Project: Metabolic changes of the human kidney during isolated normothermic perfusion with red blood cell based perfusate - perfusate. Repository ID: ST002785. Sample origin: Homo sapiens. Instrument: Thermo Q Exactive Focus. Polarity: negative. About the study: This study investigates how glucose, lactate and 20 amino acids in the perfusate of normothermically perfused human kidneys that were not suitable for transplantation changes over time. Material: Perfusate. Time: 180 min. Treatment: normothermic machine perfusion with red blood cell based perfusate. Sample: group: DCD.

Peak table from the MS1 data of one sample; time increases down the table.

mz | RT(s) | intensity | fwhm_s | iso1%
90.028 | 859 | 4.9e4 | 33 | -
174.907 | 859 | 4.3e4 | 5 | -
174.893 | 860 | 1.7e5 | 6 | -
118.999 | 860 | 4.1e4 | 6 | -
125.900 | 860 | 3.7e4 | 2 | -
85.029 | 860 | 5.8e4 | 51 | -
113.024 | 860 | 3.0e4 | 23 | -
125.900 | 861 | 4.3e4 | 2 | -
76.970 | 861 | 6.0e4 | 3 | -
141.062 | 861 | 2.7e4 | 11 | -
78.958 | 862 | 2.1e5 | 7 | -
84.009 | 862 | 5.1e4 | 32 | -
175.019 | 862 | 2.2e5 | 13 | -
119.070 | 862 | 5.1e4 | 11 | -
78.959 | 863 | 1.8e5 | 7 | -
174.894 | 866 | 2.2e5 | 7 | -
78.958 | 866 | 2.1e5 | 4 | -
119.000 | 866 | 4.9e4 | 5 | -
125.900 | 866 | 4.2e4 | 4 | -
175.007 | 867 | 3.4e4 | 7 | -
187.098 | 867 | 3.0e4 | 30 | -
174.012 | 867 | 6.4e4 | 359 | -
175.020 | 870 | 1.3e5 | 2 | -
105.019 | 870 | 1.2e5 | 55 | -
119.001 | 870 | 4.7e4 | 2 | -
78.958 | 870 | 2.2e5 | 3 | -
76.970 | 871 | 6.0e4 | 9 | -
125.900 | 872 | 3.5e4 | 2 | -
174.895 | 872 | 2.1e5 | 5 | -
111.009 | 872 | 6.2e4 | 35 | -
78.958 | 874 | 2.1e5 | 13 | -
119.070 | 874 | 4.5e4 | 7 | -
159.077 | 874 | 2.7e4 | 7 | -
176.064 | 874 | 2.7e4 | 24 | -
175.020 | 875 | 1.8e5 | 2 | -
125.900 | 875 | 4.2e4 | 2 | -
131.071 | 876 | 5.1e4 | 28 | -
175.018 | 876 | 2.0e5 | 10 | -
76.970 | 876 | 5.2e4 | 5 | -
156.895 | 877 | 2.8e4 | 16 | -
174.893 | 878 | 1.9e5 | 3 | -
118.999 | 878 | 4.4e4 | 3 | -
76.970 | 878 | 5.9e4 | 2 | -
125.900 | 880 | 3.9e4 | 6 | -
159.078 | 880 | 2.8e4 | 4 | -
88.988 | 880 | 1.7e5 | 5 | -
175.006 | 881 | 4.7e4 | 8 | -
188.059 | 881 | 2.6e4 | 20 | -
98.967 | 882 | 5.6e4 | 43 | -
76.979 | 882 | 2.9e4 | 6 | -
174.894 | 884 | 2.0e5 | 4 | -
78.958 | 884 | 1.3e5 | 2 | -
111.009 | 884 | 5.2e4 | 5 | -
76.970 | 884 | 6.0e4 | 8 | -
174.895 | 885 | 2.0e5 | 6 | -
80.975 | 885 | 1.5e5 | 186 | -
174.892 | 886 | 1.3e5 | 3 | -
78.958 | 886 | 2.1e5 | 16 | -
88.988 | 886 | 1.6e5 | 4 | -
207.139 | 886 | 2.6e4 | 48 | -
175.020 | 888 | 1.6e5 | 6 | -
119.070 | 888 | 4.4e4 | 12 | -
125.900 | 888 | 3.8e4 | 7 | -
96.977 | 888 | 8.8e4 | 14 | -
76.979 | 889 | 2.8e4 | 9 | -
159.077 | 889 | 2.7e4 | 2 | -
78.958 | 889 | 1.9e5 | 6 | -
125.900 | 890 | 3.4e4 | 3 | -
174.893 | 892 | 1.8e5 | 7 | -
118.999 | 892 | 4.7e4 | 7 | -
125.900 | 892 | 3.5e4 | 4 | -
105.019 | 893 | 1.2e5 | 35 | -
187.051 | 894 | 2.6e4 | 9 | -
78.958 | 895 | 2.0e5 | 6 | -
174.907 | 895 | 3.9e4 | 15 | -
125.900 | 896 | 3.0e4 | 2 | -
175.018 | 896 | 2.1e5 | 11 | -
76.970 | 896 | 6.6e4 | 5 | -
175.007 | 898 | 3.2e4 | 4 | -
174.908 | 898 | 3.8e4 | 9 | -
78.958 | 899 | 2.0e5 | 4 | -
125.900 | 899 | 3.3e4 | 5 | -
111.009 | 899 | 5.9e4 | 15 | -
185.118 | 899 | 2.7e4 | 10 | -
175.004 | 899 | 3.0e4 | 4 | -
119.069 | 900 | 5.4e4 | 7 | -
187.098 | 900 | 3.1e4 | 49 | -
76.979 | 900 | 3.0e4 | 5 | -
176.656 | 900 | 2.6e4 | 3 | -
76.970 | 901 | 5.5e4 | 2 | -
78.958 | 901 | 1.8e5 | 2 | -
88.040 | 902 | 8.7e4 | 330 | -
125.900 | 903 | 3.4e4 | 2 | -
78.958 | 903 | 1.9e5 | 2 | -
159.077 | 903 | 2.6e4 | 5 | -
149.009 | 904 | 2.6e4 | 56 | -
76.970 | 905 | 6.0e4 | 5 | -
179.056 | 906 | 2.8e4 | 10 | -
196.903 | 909 | 2.7e4 | 5 | -
78.958 | 910 | 2.1e5 | 16 | -
159.077 | 910 | 2.7e4 | 2 | -
167.057 | 910 | 1.2e5 | 145 | -
125.900 | 910 | 3.6e4 | 4 | -
179.056 | 911 | 3.1e4 | 3 | -
78.959 | 912 | 1.4e5 | 16 | -
111.009 | 912 | 6.6e4 | 19 | -
199.957 | 912 | 2.9e4 | 45 | -
196.903 | 913 | 3.1e4 | 3 | -
76.970 | 914 | 6.6e4 | 9 | -
125.900 | 914 | 3.7e4 | 5 | -
174.894 | 914 | 1.9e5 | 5 | -
196.903 | 915 | 2.7e4 | 2 | -
175.020 | 915 | 1.4e5 | 4 | -
175.006 | 916 | 3.9e4 | 18 | -
224.096 | 917 | 6.5e4 | 388 | -
151.026 | 918 | 2.7e4 | 10 | -
179.056 | 918 | 2.6e4 | 5 | -
125.900 | 919 | 3.5e4 | 8 | -
414.858 | 919 | 3.0e4 | 14 | -
139.080 | 920 | 3.0e4 | 21 | -
156.894 | 920 | 3.0e4 | 45 | -
175.004 | 921 | 3.3e4 | 4 | -
78.958 | 922 | 1.9e5 | 3 | -
76.970 | 923 | 6.2e4 | 5 | -
78.958 | 924 | 1.9e5 | 7 | -
96.977 | 924 | 8.4e4 | 53 | -
175.006 | 925 | 3.2e4 | 5 | -
76.970 | 926 | 6.1e4 | 9 | -
156.895 | 927 | 3.1e4 | 22 | -
179.056 | 927 | 2.7e4 | 10 | -
174.895 | 928 | 1.8e5 | 32 | -
583.974 | 928 | 5.0e4 | 146 | -
78.958 | 928 | 1.9e5 | 5 | -
115.007 | 929 | 2.3e5 | 21 | -
272.888 | 929 | 1.5e5 | 294 | -
175.019 | 931 | 1.8e5 | 14 | -
358.906 | 931 | 4.7e4 | 186 | -
174.896 | 931 | 1.5e5 | 10 | -
125.900 | 931 | 3.3e4 | 10 | -
76.979 | 931 | 2.8e4 | 15 | -
175.021 | 932 | 7.7e4 | 3 | -
221.066 | 932 | 2.9e4 | 81 | -
175.004 | 932 | 3.4e4 | 6 | -
78.959 | 933 | 1.7e5 | 1 | -
76.970 | 933 | 6.1e4 | 2 | -
90.028 | 933 | 5.5e4 | 280 | -
174.907 | 933 | 3.9e4 | 5 | -
174.892 | 934 | 1.2e5 | 7 | -
125.900 | 934 | 3.8e4 | 6 | -
78.958 | 935 | 1.8e5 | 8 | -
113.024 | 935 | 3.4e4 | 54 | -
76.970 | 936 | 7.1e4 | 5 | -
174.906 | 938 | 3.7e4 | 1 | -
175.006 | 938 | 3.6e4 | 9 | -
175.006 | 938 | 3.4e4 | 14 | -
174.899 | 939 | 5.2e4 | 40 | -
174.908 | 939 | 2.6e4 | 3 | -
196.903 | 939 | 3.7e4 | 14 | -
115.007 | 940 | 2.2e5 | 5 | -
130.060 | 940 | 2.6e4 | 3 | -
78.959 | 941 | 1.2e5 | 4 | -
125.900 | 941 | 3.5e4 | 7 | -
393.877 | 943 | 3.0e4 | 30 | -
156.895 | 943 | 3.0e4 | 19 | -
175.020 | 943 | 1.4e5 | 7 | -
76.970 | 943 | 6.1e4 | 6 | -
78.958 | 943 | 1.7e5 | 9 | -
159.077 | 943 | 2.6e4 | 13 | -
140.986 | 945 | 7.9e4 | 99 | -
119.070 | 946 | 4.9e4 | 13 | -
188.059 | 946 | 2.6e4 | 25 | -
96.977 | 946 | 8.1e4 | 2 | -
125.900 | 946 | 3.6e4 | 3 | -
175.020 | 948 | 1.6e5 | 4 | -
272.882 | 948 | 3.6e4 | 4 | -
228.009 | 949 | 2.8e4 | 10 | -
159.077 | 950 | 2.7e4 | 17 | -
125.900 | 951 | 3.4e4 | 5 | -
78.958 | 951 | 1.9e5 | 5 | -
140.986 | 951 | 6.3e4 | 3 | -
174.893 | 952 | 1.6e5 | 3 | -
118.999 | 952 | 4.5e4 | 4 | -
78.958 | 952 | 1.7e5 | 6 | -
125.900 | 952 | 3.3e4 | 6 | -
175.007 | 953 | 2.8e4 | 9 | -
175.019 | 954 | 1.6e5 | 4 | -
179.056 | 954 | 3.0e4 | 16 | -
131.082 | 954 | 2.1e5 | 28 | -
125.900 | 956 | 3.2e4 | 8 | -
305.875 | 956 | 4.1e4 | 4 | -
121.039 | 957 | 1.8e5 | 478 | -
105.019 | 957 | 1.3e5 | 53 | -
183.004 | 957 | 3.4e4 | 26 | -
228.009 | 957 | 2.6e4 | 8 | -
173.104 | 957 | 2.0e5 | 25 | -
185.140 | 957 | 7.4e4 | 22 | -
214.859 | 957 | 2.8e4 | 96 | -
119.069 | 958 | 5.2e4 | 7 | -
199.957 | 958 | 3.0e4 | 64 | -
140.121 | 959 | 6.0e4 | 20 | -
88.012 | 960 | 2.7e4 | 6 | -
272.882 | 960 | 3.8e4 | 11 | -
467.047 | 960 | 2.8e4 | 35 | -
103.040 | 961 | 1.6e5 | 306 | -
118.999 | 961 | 4.8e4 | 7 | -
78.958 | 961 | 1.5e5 | 10 | -
174.894 | 961 | 1.5e5 | 5 | -
183.130 | 961 | 1.6e5 | 23 | -
174.895 | 963 | 1.7e5 | 9 | -
76.970 | 963 | 6.7e4 | 17 | -
174.899 | 964 | 4.3e4 | 4 | -
78.958 | 964 | 1.6e5 | 8 | -
140.986 | 965 | 8.0e4 | 10 | -
76.970 | 965 | 6.7e4 | 10 | -
78.958 | 966 | 1.6e5 | 8 | -
96.977 | 966 | 8.9e4 | 21 | -
119.070 | 966 | 5.2e4 | 6 | -
78.958 | 968 | 9.9e4 | 2 | -
174.907 | 969 | 3.5e4 | 9 | -
305.875 | 969 | 3.5e4 | 6 | -
175.019 | 970 | 1.6e5 | 12 | -
119.069 | 970 | 5.2e4 | 4 | -
202.062 | 970 | 2.7e4 | 215 | -
125.900 | 970 | 4.2e4 | 8 | -
174.893 | 971 | 1.4e5 | 3 | -
118.999 | 971 | 5.0e4 | 5 | -
174.895 | 972 | 1.6e5 | 3 | -
85.029 | 972 | 5.4e4 | 236 | -
115.007 | 972 | 2.4e5 | 40 | -
174.893 | 972 | 1.5e5 | 2 | -
78.958 | 973 | 1.5e5 | 4 | -
156.894 | 973 | 2.7e4 | 16 | -
78.958 | 974 | 1.5e5 | 1 | -
174.895 | 977 | 1.5e5 | 4 | -
216.853 | 977 | 2.4e5 | 154 | -
125.900 | 977 | 3.5e4 | 4 | -
174.899 | 977 | 4.8e4 | 15 | -
175.019 | 978 | 1.6e5 | 4 | -
174.892 | 978 | 8.3e4 | 2 | -
119.069 | 978 | 5.4e4 | 7 | -
146.101 | 978 | 9.7e4 | 27 | -
78.958 | 979 | 1.6e5 | 6 | -
174.908 | 980 | 3.4e4 | 3 | -
159.078 | 980 | 2.9e4 | 12 | -
119.071 | 981 | 4.6e4 | 7 | -
174.892 | 982 | 1.3e5 | 2 | -
79.956 | 982 | 2.8e4 | 29 | -
118.999 | 982 | 4.6e4 | 3 | -
294.831 | 983 | 6.6e4 | 151 | -
125.900 | 983 | 3.4e4 | 9 | -
175.020 | 983 | 1.3e5 | 2 | -
159.077 | 983 | 3.0e4 | 5 | -
123.022 | 985 | 7.6e4 | 321 | -
78.958 | 986 | 1.6e5 | 4 | -
174.893 | 986 | 1.4e5 | 3 | -
174.895 | 988 | 1.5e5 | 2 | -
119.000 | 988 | 5.1e4 | 3 | -
125.900 | 989 | 3.1e4 | 4 | -
168.988 | 989 | 2.6e4 | 5 | -
174.893 | 990 | 1.3e5 | 2 | -
118.999 | 990 | 4.6e4 | 2 | -
175.005 | 990 | 2.8e4 | 15 | -
78.958 | 991 | 1.7e5 | 13 | -
76.970 | 991 | 7.4e4 | 23 | -
78.958 | 993 | 1.4e5 | 5 | -
125.900 | 993 | 3.2e4 | 12 | -
175.007 | 993 | 3.1e4 | 4 | -
130.060 | 995 | 2.6e4 | 7 | -
174.895 | 996 | 1.5e5 | 3 | -
156.894 | 996 | 2.6e4 | 9 | -
96.977 | 997 | 9.3e4 | 56 | -
175.019 | 997 | 1.5e5 | 5 | -
119.070 | 998 | 5.3e4 | 5 | -
117.056 | 998 | 3.8e4 | 283 | -
76.970 | 999 | 6.3e4 | 3 | -
174.893 | 999 | 1.4e5 | 3 | -
122.025 | 1000 | 4.3e4 | 175 | -
174.907 | 1001 | 2.9e4 | 12 | -
78.959 | 1001 | 8.8e4 | 1 | -
175.005 | 1001 | 3.1e4 | 14 | -
76.970 | 1002 | 7.2e4 | 4 | -
125.900 | 1002 | 2.7e4 | 5 | -
175.019 | 1002 | 1.5e5 | 4 | -
119.070 | 1002 | 5.2e4 | 4 | -
168.988 | 1002 | 2.7e4 | 16 | -
78.958 | 1003 | 1.6e5 | 8 | -
174.893 | 1003 | 1.4e5 | 2 | -
217.854 | 1003 | 5.6e4 | 139 | -
118.999 | 1003 | 4.8e4 | 2 | -
185.118 | 1003 | 2.9e4 | 44 | -
174.895 | 1004 | 1.5e5 | 4 | -
119.000 | 1004 | 5.1e4 | 4 | -
130.060 | 1004 | 2.6e4 | 9 | -
78.958 | 1005 | 1.5e5 | 8 | -
159.077 | 1005 | 3.4e4 | 15 | -
125.900 | 1006 | 3.2e4 | 5 | -
175.019 | 1007 | 1.4e5 | 5 | -
119.070 | 1007 | 5.0e4 | 6 | -
174.893 | 1008 | 1.2e5 | 2 | -
118.999 | 1008 | 4.2e4 | 2 | -
174.895 | 1009 | 1.5e5 | 5 | -
119.000 | 1009 | 5.5e4 | 3 | -
125.900 | 1010 | 3.2e4 | 6 | -
78.958 | 1011 | 1.4e5 | 8 | -
76.970 | 1011 | 6.3e4 | 2 | -
159.077 | 1012 | 2.6e4 | 3 | -
174.892 | 1012 | 9.9e4 | 2 | -
130.061 | 1012 | 2.7e4 | 4 | -
78.958 | 1013 | 1.4e5 | 5 | -
119.070 | 1013 | 5.4e4 | 5 | -
256.871 | 1014 | 6.8e4 | 289 | -
151.061 | 1014 | 5.1e4 | 251 | -
159.077 | 1015 | 2.6e4 | 3 | -
175.018 | 1018 | 1.5e5 | 12 | -
125.900 | 1018 | 3.3e4 | 3 | -
136.991 | 1018 | 6.7e4 | 201 | -
78.958 | 1018 | 1.4e5 | 9 | -
175.017 | 1019 | 1.2e5 | 4 | -
118.999 | 1019 | 4.4e4 | 5 | -
174.907 | 1019 | 2.6e4 | 8 | -
374.865 | 1021 | 3.6e4 | 86 | -
114.936 | 1022 | 3.1e4 | 47 | -
78.958 | 1022 | 1.3e5 | 11 | -
276.879 | 1023 | 9.2e4 | 233 | -
120.035 | 1023 | 1.5e5 | 441 | -
171.102 | 1023 | 1.3e5 | 588 | -
125.900 | 1023 | 3.1e4 | 6 | -
119.069 | 1024 | 5.6e4 | 11 | -
78.959 | 1026 | 1.2e5 | 5 | -
174.894 | 1027 | 1.4e5 | 4 | -
119.000 | 1027 | 5.4e4 | 4 | -
125.900 | 1027 | 2.6e4 | 3 | -
175.020 | 1028 | 1.4e5 | 2 | -
168.988 | 1029 | 2.7e4 | 22 | -
125.900 | 1029 | 2.9e4 | 5 | -
174.895 | 1030 | 1.4e5 | 4 | -
119.000 | 1030 | 5.1e4 | 5 | -
76.970 | 1031 | 6.7e4 | 5 | -
159.077 | 1031 | 2.6e4 | 9 | -
78.958 | 1031 | 1.4e5 | 4 | -
174.907 | 1032 | 3.0e4 | 13 | -
175.006 | 1032 | 3.6e4 | 7 | -
78.958 | 1033 | 1.5e5 | 7 | -
175.018 | 1033 | 1.5e5 | 8 | -
228.004 | 1033 | 1.1e5 | 295 | 18
119.069 | 1033 | 5.4e4 | 4 | -
76.970 | 1035 | 6.3e4 | 5 | -
168.988 | 1036 | 2.7e4 | 9 | -
119.069 | 1037 | 5.3e4 | 5 | -
125.900 | 1037 | 2.6e4 | 4 | -
175.014 | 1038 | 3.1e4 | 4 | -
115.007 | 1039 | 2.2e5 | 103 | -
174.893 | 1039 | 1.2e5 | 2 | -
78.958 | 1040 | 1.5e5 | 7 | -
175.020 | 1040 | 1.2e5 | 3 | -
125.900 | 1040 | 3.4e4 | 3 | -
119.070 | 1040 | 5.2e4 | 2 | -
174.895 | 1041 | 1.4e5 | 6 | -
76.970 | 1041 | 7.2e4 | 7 | -
125.900 | 1041 | 2.8e4 | 2 | -
118.999 | 1042 | 4.5e4 | 3 | -
125.900 | 1043 | 2.9e4 | 3 | -
111.009 | 1044 | 6.4e4 | 220 | -
175.017 | 1045 | 1.0e5 | 2 | -
174.895 | 1045 | 1.4e5 | 7 | -
78.958 | 1047 | 1.4e5 | 13 | -
119.000 | 1047 | 5.0e4 | 7 | -
159.077 | 1048 | 2.7e4 | 9 | -
105.019 | 1049 | 1.4e5 | 106 | -
175.018 | 1049 | 1.4e5 | 8 | -
76.970 | 1049 | 6.4e4 | 6 | -
168.988 | 1051 | 2.8e4 | 7 | -
174.896 | 1052 | 1.4e5 | 2 | -
78.958 | 1053 | 1.4e5 | 9 | -
174.893 | 1053 | 1.3e5 | 3 | -
174.899 | 1053 | 3.5e4 | 11 | -
125.900 | 1053 | 3.3e4 | 6 | -
78.958 | 1056 | 1.5e5 | 4 | -
175.020 | 1056 | 1.3e5 | 3 | -
119.070 | 1056 | 5.0e4 | 3 | -
156.894 | 1056 | 3.3e4 | 11 | -
360.958 | 1057 | 7.6e4 | 237 | -
174.895 | 1057 | 1.4e5 | 9 | -
119.000 | 1057 | 5.0e4 | 5 | -
125.900 | 1058 | 3.0e4 | 5 | -
76.970 | 1058 | 6.1e4 | 6 | -
159.077 | 1059 | 3.0e4 | 6 | -
148.973 | 1059 | 4.0e4 | 287 | -
119.069 | 1060 | 4.9e4 | 2 | -
143.071 | 1060 | 7.7e4 | 418 | -
119.000 | 1061 | 5.5e4 | 5 | -
236.971 | 1061 | 4.1e4 | 129 | -
130.060 | 1061 | 2.7e4 | 9 | -
78.958 | 1063 | 1.3e5 | 5 | -
180.900 | 1063 | 1.1e5 | 265 | -
115.040 | 1064 | 1.3e5 | 135 | -
119.070 | 1064 | 4.8e4 | 4 | -
76.970 | 1064 | 5.9e4 | 2 | -
228.009 | 1064 | 3.0e4 | 10 | -
159.077 | 1064 | 3.0e4 | 8 | -
